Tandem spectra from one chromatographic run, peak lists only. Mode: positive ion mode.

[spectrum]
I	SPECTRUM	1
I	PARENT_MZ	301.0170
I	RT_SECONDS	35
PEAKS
> [107.061,125]
> [108.069,231]
> [143.057,22]
> [159.080,33]
> [169.064,62]
> [170.070,26]
> [180.032,21]
> [184.074,22]
> [185.083,548]
> [186.090,999]
> [187.093,124]
> [204.033,167]
> [205.032,32]
> [206.029,41]
> [219.044,160]
> [220.046,34]
> [221.060,489]
> [222.062,39]
> [223.057,173]

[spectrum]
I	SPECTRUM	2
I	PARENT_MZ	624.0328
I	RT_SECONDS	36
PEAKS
> [331.953,24]
> [393.970,31]
> [415.972,21]
> [455.987,30]
> [475.994,28]
> [477.989,54]
> [540.006,132]
> [558.015,53]
> [622.029,999]
> [624.033,22]

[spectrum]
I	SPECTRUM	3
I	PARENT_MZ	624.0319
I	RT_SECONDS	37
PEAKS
> [331.953,22]
> [393.971,45]
> [413.977,23]
> [415.973,24]
> [455.987,34]
> [475.993,42]
> [477.988,55]
> [540.005,126]
> [541.008,20]
> [558.015,47]
> [622.029,999]
> [624.031,26]

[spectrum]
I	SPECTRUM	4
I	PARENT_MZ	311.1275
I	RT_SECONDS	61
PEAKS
> [96.081,72]
> [98.931,72]
> [108.999,65]
> [112.124,79]
> [114.091,207]
> [123.022,79]
> [139.005,74]
> [139.049,90]
> [140.001,65]
> [142.020,96]
> [150.054,73]
> [151.073,83]
> [152.039,462]
> [156.889,111]
> [157.088,84]
> [158.019,66]
> [159.062,133]
> [160.062,77]
> [170.050,344]
> [181.085,71]
> [186.022,187]
> [188.060,227]
> [192.077,71]
> [197.098,91]
> [198.043,999]
> [198.093,170]
> [199.047,221]
> [200.052,72]
> [206.075,96]
> [206.099,152]
> [216.055,629]
> [217.054,72]
> [234.068,304]
> [279.102,66]
> [281.058,75]
> [299.104,106]

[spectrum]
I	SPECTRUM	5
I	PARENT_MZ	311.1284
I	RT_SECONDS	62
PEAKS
> [96.081,69]
> [114.092,363]
> [128.024,50]
> [136.934,50]
> [141.053,82]
> [142.071,52]
> [149.980,57]
> [150.058,133]
> [151.070,48]
> [152.040,329]
> [153.044,86]
> [159.063,234]
> [165.024,55]
> [170.049,486]
> [171.053,106]
> [181.994,52]
> [185.036,71]
> [186.023,115]
> [188.060,255]
> [197.127,57]
> [198.044,999]
> [198.096,332]
> [199.048,54]
> [204.034,104]
> [205.041,77]
> [206.069,84]
> [206.102,52]
> [216.054,697]
> [216.813,63]
> [217.100,49]
> [234.065,228]
> [255.082,52]
> [281.095,128]
> [299.107,243]
> [300.109,70]
> [301.103,66]

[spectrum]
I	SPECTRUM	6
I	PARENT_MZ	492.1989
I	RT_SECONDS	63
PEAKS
> [152.039,87]
> [170.050,157]
> [171.055,46]
> [172.045,999]
> [173.049,56]
> [188.060,83]
> [190.055,867]
> [191.058,131]
> [208.067,454]
> [209.066,41]
> [210.063,38]
> [226.077,65]
> [265.123,282]
> [265.987,56]
> [266.032,173]
> [266.126,79]
> [283.134,589]
> [283.998,62]
> [284.043,372]
> [284.074,44]
> [284.137,97]
> [285.049,56]
> [285.130,623]
> [285.166,46]
> [286.132,93]
> [301.143,264]
> [302.053,334]
> [302.173,49]
> [303.058,73]
> [303.139,486]
> [304.142,97]
> [379.070,49]
> [379.117,371]
> [380.120,79]
> [397.127,254]
> [398.127,71]

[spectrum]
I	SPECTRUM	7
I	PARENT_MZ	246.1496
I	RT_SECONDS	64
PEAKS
> [48.014,27]
> [86.009,31]
> [96.081,80]
> [97.083,22]
> [114.091,106]
> [115.097,24]
> [124.005,44]
> [130.049,26]
> [132.040,23]
> [132.102,26]
> [133.065,99]
> [135.927,24]
> [136.074,505]
> [138.002,23]
> [142.070,273]
> [144.071,23]
> [148.087,27]
> [151.076,999]
> [151.166,25]
> [152.038,295]
> [152.074,39]
> [153.044,31]
> [153.071,27]
> [160.082,165]
> [169.093,22]
> [170.049,401]
> [171.048,60]
> [177.047,23]
> [188.060,303]
> [189.062,57]
> [194.937,23]
> [197.982,25]
> [199.115,57]
> [201.114,23]
> [203.028,22]
> [206.069,90]

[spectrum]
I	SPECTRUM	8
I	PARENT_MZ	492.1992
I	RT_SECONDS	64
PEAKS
> [136.073,55]
> [152.039,78]
> [170.049,124]
> [172.045,999]
> [173.047,65]
> [176.035,43]
> [188.061,101]
> [190.056,959]
> [191.060,184]
> [206.070,53]
> [208.067,528]
> [209.073,49]
> [210.093,40]
> [226.075,48]
> [265.122,326]
> [265.991,95]
> [266.031,511]
> [266.125,78]
> [283.133,477]
> [284.043,420]
> [284.138,111]
> [285.045,68]
> [285.129,776]
> [286.042,40]
> [286.134,61]
> [287.126,62]
> [289.121,43]
> [301.142,370]
> [302.053,551]
> [303.140,523]
> [304.144,65]
> [379.117,593]
> [380.122,59]
> [397.125,481]
> [398.129,47]
> [399.131,56]

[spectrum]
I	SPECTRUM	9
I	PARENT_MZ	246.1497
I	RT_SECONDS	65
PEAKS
> [58.082,29]
> [62.064,31]
> [96.080,31]
> [105.072,31]
> [114.091,74]
> [116.045,32]
> [128.831,29]
> [130.052,31]
> [133.066,255]
> [134.065,28]
> [136.073,710]
> [139.005,41]
> [142.071,325]
> [144.067,30]
> [151.076,999]
> [151.183,30]
> [152.039,357]
> [152.081,28]
> [153.044,50]
> [160.080,324]
> [168.039,64]
> [170.050,563]
> [171.053,41]
> [174.043,39]
> [184.987,28]
> [185.040,30]
> [188.060,472]
> [189.064,44]
> [190.110,96]
> [192.050,30]
> [199.114,99]
> [201.115,46]
> [203.988,30]
> [206.069,59]
> [207.072,34]
> [208.021,41]

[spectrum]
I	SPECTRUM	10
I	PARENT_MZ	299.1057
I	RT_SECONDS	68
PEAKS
> [96.077,117]
> [112.075,87]
> [114.094,99]
> [123.999,87]
> [133.069,120]
> [140.995,179]
> [142.071,422]
> [151.012,100]
> [151.076,999]
> [152.036,100]
> [158.034,87]
> [160.084,480]
> [164.985,131]
> [168.010,114]
> [170.029,122]
> [170.051,304]
> [178.877,114]
> [183.972,96]
> [183.993,106]
> [186.018,199]
> [188.058,230]
> [189.166,89]
> [192.111,91]
> [195.003,94]
> [198.046,102]
> [205.979,90]
> [214.050,96]
> [231.022,97]
> [232.842,93]
> [239.102,99]
> [259.008,150]
> [262.101,96]
> [265.119,118]
> [271.071,90]
> [281.101,118]
> [299.103,221]

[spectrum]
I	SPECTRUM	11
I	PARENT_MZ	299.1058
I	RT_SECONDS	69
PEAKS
> [96.080,171]
> [108.042,72]
> [114.092,173]
> [121.040,78]
> [130.086,73]
> [133.065,77]
> [140.997,73]
> [142.071,442]
> [144.981,72]
> [150.068,72]
> [151.075,999]
> [152.040,160]
> [153.071,67]
> [160.079,148]
> [162.075,73]
> [170.051,121]
> [174.082,76]
> [184.085,68]
> [185.016,72]
> [186.020,143]
> [188.065,89]
> [196.002,117]
> [199.115,185]
> [204.030,68]
> [209.063,72]
> [209.891,76]
> [213.010,167]
> [223.945,76]
> [229.024,122]
> [231.016,76]
> [246.148,85]
> [278.913,70]
> [279.102,74]
> [281.098,97]
> [283.129,100]
> [299.107,184]

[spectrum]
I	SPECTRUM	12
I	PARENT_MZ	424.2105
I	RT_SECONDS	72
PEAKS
> [152.038,47]
> [170.050,64]
> [188.061,59]
> [198.044,938]
> [199.048,67]
> [206.070,26]
> [216.055,999]
> [217.059,65]
> [234.066,286]
> [311.128,231]
> [312.133,35]
> [329.140,75]

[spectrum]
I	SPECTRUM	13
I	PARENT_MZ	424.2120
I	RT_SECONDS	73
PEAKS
> [152.039,49]
> [170.049,56]
> [188.058,29]
> [198.045,890]
> [199.049,78]
> [206.072,22]
> [216.055,999]
> [217.059,90]
> [234.066,273]
> [235.070,31]
> [265.125,20]
> [283.131,35]
> [301.143,23]
> [311.129,207]
> [312.131,56]
> [329.137,38]

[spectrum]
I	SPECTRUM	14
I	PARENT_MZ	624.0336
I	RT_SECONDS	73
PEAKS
> [331.954,22]
> [351.961,26]
> [393.972,38]
> [413.975,29]
> [415.972,26]
> [455.987,27]
> [475.994,28]
> [477.992,49]
> [540.004,156]
> [558.016,53]
> [622.029,999]
> [624.034,37]

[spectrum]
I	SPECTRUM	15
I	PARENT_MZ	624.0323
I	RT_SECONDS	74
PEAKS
> [331.953,23]
> [393.969,35]
> [413.977,26]
> [455.986,39]
> [475.992,31]
> [477.990,55]
> [540.004,137]
> [558.015,48]
> [622.029,999]
> [624.034,27]

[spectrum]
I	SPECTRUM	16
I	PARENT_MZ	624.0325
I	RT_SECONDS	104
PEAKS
> [393.970,50]
> [413.977,29]
> [415.972,29]
> [455.989,34]
> [475.994,30]
> [477.989,68]
> [540.006,156]
> [541.006,22]
> [558.016,53]
> [622.029,999]
> [624.034,27]

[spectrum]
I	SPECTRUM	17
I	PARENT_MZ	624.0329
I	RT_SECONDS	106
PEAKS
> [331.953,30]
> [351.959,23]
> [393.970,45]
> [413.975,30]
> [415.973,21]
> [455.987,46]
> [475.994,50]
> [477.989,71]
> [540.005,145]
> [541.007,24]
> [558.016,53]
> [622.029,999]
> [624.032,26]

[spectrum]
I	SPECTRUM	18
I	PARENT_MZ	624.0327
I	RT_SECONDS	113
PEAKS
> [393.970,32]
> [413.977,24]
> [455.988,32]
> [475.993,38]
> [477.988,60]
> [540.006,138]
> [558.017,45]
> [622.029,999]
> [624.031,30]

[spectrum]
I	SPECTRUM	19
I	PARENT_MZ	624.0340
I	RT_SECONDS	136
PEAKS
> [331.955,25]
> [351.961,22]
> [393.971,34]
> [415.971,27]
> [455.985,42]
> [475.994,35]
> [477.989,61]
> [540.006,142]
> [541.009,20]
> [558.016,50]
> [622.029,999]
> [624.034,28]

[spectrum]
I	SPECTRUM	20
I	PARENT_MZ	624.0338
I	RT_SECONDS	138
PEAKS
> [393.971,37]
> [413.978,21]
> [415.972,25]
> [455.986,41]
> [475.993,30]
> [477.989,60]
> [540.006,137]
> [558.017,54]
> [622.029,999]
> [624.032,27]

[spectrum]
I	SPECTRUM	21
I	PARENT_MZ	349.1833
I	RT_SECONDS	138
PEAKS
> [108.051,76]
> [110.071,200]
> [115.090,75]
> [123.968,82]
> [129.103,173]
> [130.081,79]
> [131.049,84]
> [131.099,76]
> [135.114,75]
> [136.076,127]
> [138.095,90]
> [139.013,79]
> [150.980,95]
> [151.114,83]
> [155.083,96]
> [156.083,72]
> [158.016,87]
> [176.089,79]
> [183.124,82]
> [190.055,188]
> [194.934,75]
> [207.084,87]
> [209.107,73]
> [220.021,81]
> [227.046,79]
> [235.088,73]
> [243.046,76]
> [251.056,76]
> [263.138,93]
> [270.142,78]
> [281.125,103]
> [295.191,78]
> [303.145,90]
> [309.310,76]
> [312.281,79]
> [349.181,999]

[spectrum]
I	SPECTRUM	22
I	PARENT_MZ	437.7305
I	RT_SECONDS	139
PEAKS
> [97.968,165]
> [102.054,186]
> [126.030,186]
> [126.058,205]
> [129.102,517]
> [138.062,220]
> [147.114,523]
> [156.073,199]
> [156.104,152]
> [171.076,229]
> [174.139,152]
> [175.075,150]
> [181.060,292]
> [185.166,267]
> [189.087,203]
> [190.053,188]
> [199.068,190]
> [201.121,372]
> [203.067,476]
> [209.131,332]
> [226.155,273]
> [227.149,157]
> [230.166,159]
> [244.165,999]
> [245.170,267]
> [254.100,214]
> [257.838,155]
> [272.090,229]
> [290.099,226]
> [298.111,161]
> [302.133,201]
> [309.156,163]
> [311.165,229]
> [326.131,157]
> [365.106,152]
> [386.192,165]

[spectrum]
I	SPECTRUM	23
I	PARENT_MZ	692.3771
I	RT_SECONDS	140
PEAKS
> [102.054,175]
> [129.102,159]
> [130.051,143]
> [141.103,421]
> [147.115,98]
> [167.081,111]
> [169.098,999]
> [169.134,126]
> [170.100,335]
> [195.078,221]
> [199.073,101]
> [212.140,192]
> [213.088,489]
> [214.090,179]
> [240.134,720]
> [241.082,356]
> [241.139,122]
> [258.145,139]
> [259.092,399]
> [260.092,99]
> [283.176,190]
> [311.173,214]
> [316.109,123]
> [324.116,140]
> [337.184,102]
> [342.129,573]
> [343.132,168]
> [360.139,387]
> [385.175,101]
> [408.226,217]
> [409.229,183]
> [413.166,525]
> [414.165,109]
> [431.172,128]
> [471.326,181]
> [479.257,104]

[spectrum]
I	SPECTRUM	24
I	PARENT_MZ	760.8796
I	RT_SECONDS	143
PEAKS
> [102.053,141]
> [130.049,112]
> [140.069,139]
> [169.097,451]
> [213.086,316]
> [214.092,105]
> [240.134,616]
> [241.082,327]
> [259.094,190]
> [266.149,159]
> [283.175,194]
> [298.138,130]
> [311.170,112]
> [314.132,120]
> [325.123,119]
> [337.184,193]
> [338.189,101]
> [342.130,999]
> [343.135,196]
> [360.139,263]
> [408.224,148]
> [413.165,466]
> [414.169,180]
> [426.231,176]
> [426.726,106]
> [431.174,176]
> [444.245,607]
> [468.208,108]
> [479.264,113]
> [545.794,250]
> [546.299,107]
> [581.307,124]
> [612.331,335]
> [613.330,151]
> [683.369,246]
> [690.777,106]

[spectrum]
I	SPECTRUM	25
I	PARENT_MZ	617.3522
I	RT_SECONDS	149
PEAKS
> [112.085,47]
> [115.081,46]
> [197.128,104]
> [211.162,58]
> [215.136,43]
> [225.121,116]
> [226.127,44]
> [243.134,89]
> [250.908,42]
> [253.163,314]
> [254.168,53]
> [254.919,42]
> [257.160,47]
> [309.126,57]
> [358.203,50]
> [364.190,51]
> [371.235,74]
> [375.232,87]
> [381.223,49]
> [393.967,71]
> [399.229,269]
> [400.228,101]
> [415.970,51]
> [417.242,50]
> [455.989,51]
> [470.298,169]
> [475.987,57]
> [477.980,84]
> [498.297,81]
> [516.306,75]
> [539.998,205]
> [555.353,93]
> [556.350,62]
> [558.008,97]
> [599.335,86]
> [617.353,999]

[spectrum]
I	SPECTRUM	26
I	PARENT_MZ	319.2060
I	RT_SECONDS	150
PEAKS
> [95.057,129]
> [98.880,115]
> [110.069,459]
> [113.069,120]
> [120.081,196]
> [123.049,198]
> [129.106,163]
> [130.083,195]
> [130.106,125]
> [137.972,118]
> [143.113,156]
> [145.034,115]
> [147.111,540]
> [148.110,169]
> [155.094,189]
> [172.991,125]
> [185.163,248]
> [197.082,118]
> [197.122,134]
> [207.127,116]
> [209.110,153]
> [209.163,115]
> [214.120,123]
> [221.992,165]
> [223.158,236]
> [226.151,247]
> [234.139,125]
> [244.164,999]
> [245.171,205]
> [259.926,148]
> [267.875,255]
> [271.149,163]
> [277.138,170]
> [294.166,170]
> [299.148,123]
> [302.165,120]

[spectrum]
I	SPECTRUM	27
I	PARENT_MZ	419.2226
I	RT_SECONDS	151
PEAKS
> [120.079,891]
> [127.084,197]
> [129.101,225]
> [136.073,161]
> [136.089,153]
> [140.873,142]
> [145.063,158]
> [147.088,141]
> [153.034,139]
> [164.096,130]
> [169.132,999]
> [171.032,142]
> [173.142,130]
> [175.105,196]
> [183.145,165]
> [197.125,999]
> [198.130,120]
> [201.141,179]
> [206.996,129]
> [217.132,426]
> [218.009,120]
> [223.062,120]
> [245.124,355]
> [266.146,163]
> [267.801,130]
> [268.097,142]
> [272.159,707]
> [273.156,179]
> [319.097,136]
> [338.149,125]
> [357.195,165]
> [365.115,146]
> [370.139,130]
> [382.209,194]
> [384.828,125]
> [419.222,148]

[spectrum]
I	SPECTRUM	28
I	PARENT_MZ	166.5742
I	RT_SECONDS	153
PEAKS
> [62.908,105]
> [103.055,82]
> [105.069,132]
> [107.026,183]
> [109.044,206]
> [109.063,169]
> [114.034,138]
> [116.051,136]
> [117.053,160]
> [121.037,91]
> [128.049,117]
> [129.054,112]
> [132.025,296]
> [133.033,189]
> [134.044,160]
> [135.045,315]
> [136.056,999]
> [137.059,267]
> [142.064,82]
> [146.972,91]
> [147.048,124]
> [148.017,91]
> [148.056,452]
> [150.065,87]
> [154.069,86]
> [155.061,416]
> [158.042,127]
> [160.050,85]
> [161.029,252]
> [163.067,281]

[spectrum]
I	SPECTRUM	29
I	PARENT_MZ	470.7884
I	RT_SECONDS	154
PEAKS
> [123.037,83]
> [129.101,999]
> [130.103,95]
> [131.117,128]
> [132.101,88]
> [140.083,104]
> [141.064,135]
> [141.102,171]
> [143.117,206]
> [166.084,82]
> [168.075,201]
> [169.095,403]
> [171.110,166]
> [186.085,263]
> [186.120,78]
> [187.105,297]
> [203.137,147]
> [208.093,128]
> [212.137,274]
> [225.118,107]
> [226.152,208]
> [230.146,821]
> [242.147,134]
> [254.147,186]
> [272.158,110]
> [281.159,85]
> [282.141,131]
> [299.167,87]
> [300.188,471]
> [325.181,85]
> [325.221,89]
> [382.206,82]
> [382.237,83]
> [383.185,94]
> [405.239,135]
> [428.282,166]

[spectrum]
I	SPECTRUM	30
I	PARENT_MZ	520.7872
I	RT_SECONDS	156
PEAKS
> [127.083,999]
> [128.086,89]
> [129.099,185]
> [130.082,99]
> [133.084,125]
> [155.076,763]
> [169.092,119]
> [169.128,501]
> [170.133,82]
> [171.070,140]
> [187.101,112]
> [189.081,122]
> [197.124,373]
> [198.123,90]
> [201.119,101]
> [215.131,91]
> [217.075,355]
> [230.146,105]
> [243.126,148]
> [248.154,419]
> [252.126,131]
> [266.142,151]
> [284.152,271]
> [298.131,160]
> [330.154,312]
> [332.128,94]
> [333.132,111]
> [361.234,111]
> [385.195,156]
> [395.179,179]
> [401.235,104]
> [413.187,249]
> [414.197,94]
> [429.225,117]
> [474.311,149]
> [498.276,126]

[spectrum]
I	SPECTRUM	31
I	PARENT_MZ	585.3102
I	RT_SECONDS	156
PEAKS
> [129.099,766]
> [141.097,133]
> [143.042,130]
> [168.074,141]
> [169.091,301]
> [171.109,99]
> [185.051,436]
> [186.084,233]
> [186.121,90]
> [195.034,93]
> [202.076,239]
> [203.080,106]
> [203.134,179]
> [212.060,140]
> [212.133,115]
> [213.045,299]
> [230.071,999]
> [230.144,595]
> [231.073,107]
> [231.146,112]
> [242.141,102]
> [254.139,98]
> [272.157,95]
> [283.140,101]
> [298.129,166]
> [299.158,245]
> [300.183,579]
> [301.184,133]
> [343.151,219]
> [343.219,134]
> [382.191,116]
> [405.239,198]
> [428.277,188]
> [429.273,136]
> [510.287,90]
> [512.203,90]

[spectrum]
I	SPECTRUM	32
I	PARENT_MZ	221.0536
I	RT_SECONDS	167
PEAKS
> [61.993,75]
> [105.052,64]
> [106.067,70]
> [107.059,154]
> [108.066,999]
> [116.981,67]
> [123.076,78]
> [130.998,63]
> [132.064,63]
> [133.106,66]
> [135.040,110]
> [135.088,70]
> [143.057,77]
> [148.955,76]
> [156.004,112]
> [160.956,70]
> [165.065,65]
> [167.958,102]
> [169.057,95]
> [170.063,139]
> [183.031,76]
> [183.935,65]
> [184.071,110]
> [185.077,728]
> [185.970,248]
> [186.084,863]
> [186.108,123]
> [187.085,118]
> [194.022,76]
> [198.002,82]
> [201.940,66]
> [203.981,62]
> [204.006,62]
> [217.921,62]
> [219.033,71]
> [221.056,258]

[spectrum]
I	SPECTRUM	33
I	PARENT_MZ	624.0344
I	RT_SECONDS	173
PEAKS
> [331.953,20]
> [393.972,41]
> [413.978,29]
> [415.974,23]
> [455.988,25]
> [475.993,29]
> [477.988,48]
> [540.006,118]
> [541.007,22]
> [558.013,48]
> [622.029,999]
> [624.033,30]

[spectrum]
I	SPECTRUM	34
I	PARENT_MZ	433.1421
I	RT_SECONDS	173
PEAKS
> [113.107,294]
> [115.084,107]
> [142.096,104]
> [143.103,261]
> [184.140,92]
> [199.002,72]
> [207.097,73]
> [225.098,79]
> [231.997,835]
> [233.001,247]
> [233.992,188]
> [246.011,218]
> [247.019,81]
> [250.005,137]
> [252.001,92]
> [259.019,73]
> [260.025,100]
> [261.015,106]
> [261.043,174]
> [276.023,294]
> [277.023,119]
> [278.024,107]
> [285.112,106]
> [315.129,76]
> [319.064,558]
> [320.064,121]
> [321.059,325]
> [321.123,117]
> [360.092,287]
> [362.104,545]
> [364.102,400]
> [365.106,90]
> [390.099,373]
> [392.096,73]
> [416.141,117]
> [433.141,999]

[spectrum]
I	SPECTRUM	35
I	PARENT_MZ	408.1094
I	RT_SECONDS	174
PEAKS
> [45.958,64]
> [57.079,67]
> [99.053,187]
> [100.060,69]
> [102.053,166]
> [127.085,999]
> [128.088,188]
> [133.063,115]
> [142.993,65]
> [159.111,135]
> [178.089,66]
> [199.041,75]
> [225.061,96]
> [232.000,191]
> [232.030,95]
> [233.005,142]
> [235.006,77]
> [252.005,100]
> [255.070,153]
> [260.030,136]
> [262.008,148]
> [272.024,116]
> [290.038,285]
> [290.052,138]
> [290.060,132]
> [291.239,66]
> [292.027,123]
> [307.064,171]
> [309.060,69]
> [357.128,66]
> [359.082,111]
> [360.076,71]
> [361.083,139]
> [363.066,69]
> [376.082,241]
> [408.112,433]

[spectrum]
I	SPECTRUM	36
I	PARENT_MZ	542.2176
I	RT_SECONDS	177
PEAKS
> [107.067,202]
> [127.993,185]
> [130.053,192]
> [131.042,202]
> [136.085,195]
> [137.056,247]
> [145.062,787]
> [162.062,185]
> [167.085,261]
> [177.032,303]
> [178.030,187]
> [181.085,291]
> [183.065,202]
> [199.079,187]
> [210.111,220]
> [216.114,491]
> [217.123,232]
> [233.075,244]
> [238.074,185]
> [249.097,999]
> [250.098,249]
> [251.116,402]
> [269.140,205]
> [274.113,190]
> [292.134,281]
> [312.128,195]
> [327.141,264]
> [340.197,185]
> [369.663,200]
> [370.248,244]
> [377.158,222]
> [385.178,212]
> [409.153,318]
> [415.271,195]
> [498.273,187]
> [524.215,296]

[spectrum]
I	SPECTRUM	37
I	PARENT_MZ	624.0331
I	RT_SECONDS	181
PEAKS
> [331.957,23]
> [393.970,36]
> [413.976,21]
> [415.972,21]
> [455.988,34]
> [475.993,32]
> [477.989,73]
> [540.005,133]
> [541.008,20]
> [558.016,46]
> [622.029,999]
> [624.031,30]

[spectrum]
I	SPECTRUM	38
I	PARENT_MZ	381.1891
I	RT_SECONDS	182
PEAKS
> [115.008,102]
> [123.088,113]
> [125.003,108]
> [133.063,103]
> [134.065,103]
> [152.071,100]
> [156.141,523]
> [174.901,119]
> [181.082,102]
> [183.150,999]
> [184.152,270]
> [191.007,100]
> [196.034,107]
> [199.133,262]
> [200.175,156]
> [209.085,182]
> [210.038,137]
> [211.091,191]
> [223.099,103]
> [229.083,145]
> [237.109,227]
> [243.055,185]
> [244.750,130]
> [247.090,105]
> [251.122,130]
> [254.929,110]
> [263.883,111]
> [265.073,100]
> [267.080,161]
> [267.119,128]
> [281.142,110]
> [293.189,102]
> [295.078,111]
> [303.870,128]
> [332.232,130]
> [381.184,122]

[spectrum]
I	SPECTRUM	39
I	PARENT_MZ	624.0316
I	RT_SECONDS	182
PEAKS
> [290.925,20]
> [331.953,26]
> [393.971,46]
> [413.976,28]
> [455.986,32]
> [475.992,32]
> [477.989,61]
> [540.006,129]
> [541.009,21]
> [558.016,47]
> [622.029,999]
> [624.030,22]

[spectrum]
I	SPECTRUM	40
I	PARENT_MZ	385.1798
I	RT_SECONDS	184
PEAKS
> [121.061,120]
> [123.041,140]
> [135.050,94]
> [137.055,107]
> [152.109,103]
> [155.035,155]
> [165.072,250]
> [165.093,87]
> [166.077,100]
> [167.012,84]
> [167.084,999]
> [167.109,87]
> [177.162,90]
> [179.068,140]
> [183.058,165]
> [189.125,86]
> [193.016,88]
> [193.054,88]
> [193.080,84]
> [206.022,90]
> [225.154,84]
> [227.106,87]
> [229.072,136]
> [247.083,110]
> [247.135,87]
> [251.122,226]
> [255.118,223]
> [259.066,102]
> [262.984,102]
> [270.100,99]
> [289.065,87]
> [295.152,103]
> [298.135,87]
> [332.220,86]
> [337.014,100]
> [383.205,100]

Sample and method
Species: Homo sapiens
Mass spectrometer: maXis
This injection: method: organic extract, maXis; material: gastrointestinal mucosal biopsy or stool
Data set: Human dataset
MassIVE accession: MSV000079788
